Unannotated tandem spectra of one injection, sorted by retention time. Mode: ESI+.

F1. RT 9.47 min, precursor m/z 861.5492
184.072 <30>
259.167 <18>
305.984 <15>
415.177 <99>
416.180 <26>
471.237 <100>
472.241 <32>
527.300 <76>
528.306 <19>
563.226 <24>
581.237 <51>
582.236 <27>
584.362 <18>
605.551 <32>
619.294 <23>
637.296 <23>
675.359 <55>
731.413 <21>

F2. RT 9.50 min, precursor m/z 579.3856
83.950 <15>
87.045 <16>
121.064 <18>
135.085 <15>
142.084 <15>
447.232 <23>
460.458 <15>
465.243 <43>
467.257 <45>
468.267 <16>
474.339 <16>
475.318 <15>
493.685 <16>
518.392 <21>
539.315 <37>
540.369 <16>
577.369 <85>
579.384 <100>

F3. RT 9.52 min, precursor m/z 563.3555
123.084 <19>
151.075 <15>
169.084 <17>
179.068 <16>
197.080 <36>
198.086 <17>
279.087 <19>
282.277 <24>
327.337 <16>
331.180 <23>
391.207 <34>
392.210 <19>
409.219 <15>
451.228 <18>
452.239 <16>
503.335 <23>
561.328 <32>
563.358 <100>

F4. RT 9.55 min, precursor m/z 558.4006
109.063 <15>
167.069 <16>
169.088 <29>
177.089 <100>
179.072 <17>
193.118 <28>
195.068 <13>
197.083 <49>
211.091 <15>
221.046 <20>
241.075 <12>
281.170 <13>
309.207 <17>
334.130 <17>
337.237 <17>
403.202 <14>
414.316 <17>
447.262 <17>

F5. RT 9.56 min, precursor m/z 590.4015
121.103 <5>
129.093 <6>
177.088 <14>
178.090 <6>
215.887 <6>
257.022 <6>
263.127 <6>
287.161 <6>
309.323 <9>
310.314 <9>
333.165 <5>
366.153 <15>
391.289 <8>
478.278 <27>
479.283 <8>
481.277 <6>
587.553 <8>
590.404 <100>

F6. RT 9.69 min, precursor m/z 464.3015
93.072 <15>
105.069 <21>
139.048 <13>
190.086 <32>
194.046 <21>
222.040 <100>
231.131 <16>
278.101 <79>
279.105 <13>
297.119 <14>
326.306 <25>
334.165 <47>
377.297 <56>
378.295 <26>
390.223 <25>
405.289 <33>
418.222 <13>
423.330 <17>

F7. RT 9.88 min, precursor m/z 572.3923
177.089 <15>
202.122 <21>
220.130 <15>
239.059 <8>
248.128 <27>
249.137 <10>
266.138 <42>
267.141 <7>
288.121 <8>
348.143 <11>
400.250 <17>
413.265 <8>
460.268 <25>
462.276 <7>
512.369 <18>
513.369 <14>
570.598 <11>
572.393 <100>

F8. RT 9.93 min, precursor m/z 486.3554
96.054 <15>
149.093 <13>
163.076 <13>
169.088 <17>
181.083 <15>
184.144 <14>
262.109 <21>
265.062 <17>
283.179 <15>
321.126 <53>
328.148 <13>
374.230 <26>
375.230 <31>
377.183 <29>
433.246 <15>
483.275 <14>
484.402 <19>
486.353 <100>

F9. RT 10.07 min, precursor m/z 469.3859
109.108 <4>
166.084 <4>
180.059 <4>
183.000 <4>
184.887 <5>
205.091 <4>
231.001 <5>
260.161 <4>
288.196 <5>
290.204 <4>
290.790 <4>
301.238 <5>
330.135 <4>
336.373 <4>
351.204 <4>
382.318 <4>
466.410 <4>
469.387 <100>

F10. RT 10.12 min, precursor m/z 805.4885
249.112 <7>
415.175 <100>
416.179 <15>
471.238 <49>
472.240 <19>
473.234 <6>
527.300 <50>
528.305 <19>
563.233 <10>
564.231 <8>
581.239 <10>
582.240 <9>
619.292 <9>
637.302 <11>
675.362 <9>
676.355 <8>
731.409 <11>
732.417 <8>

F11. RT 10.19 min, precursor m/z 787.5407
146.980 <14>
184.073 <100>
185.078 <16>
186.122 <13>
203.134 <13>
233.169 <13>
294.101 <14>
379.225 <12>
448.293 <12>
482.290 <16>
491.347 <14>
595.432 <15>
608.431 <13>
705.538 <16>
726.209 <12>
727.525 <34>
728.536 <17>
787.543 <88>

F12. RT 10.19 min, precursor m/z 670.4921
208.134 <15>
210.076 <11>
237.075 <12>
239.089 <13>
248.129 <14>
250.144 <40>
264.270 <29>
284.149 <16>
293.176 <12>
294.136 <100>
312.146 <22>
322.206 <13>
326.164 <13>
350.196 <14>
421.251 <15>
477.319 <15>
610.472 <16>
667.548 <13>

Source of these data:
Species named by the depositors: Homo sapiens
Mass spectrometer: maXis
Study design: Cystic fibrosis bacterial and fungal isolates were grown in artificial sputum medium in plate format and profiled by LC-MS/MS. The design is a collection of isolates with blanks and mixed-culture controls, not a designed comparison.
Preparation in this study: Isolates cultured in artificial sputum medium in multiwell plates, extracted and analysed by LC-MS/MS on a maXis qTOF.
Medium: artificial sputum medium
Material: culture
Data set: CF Strains ASM Media
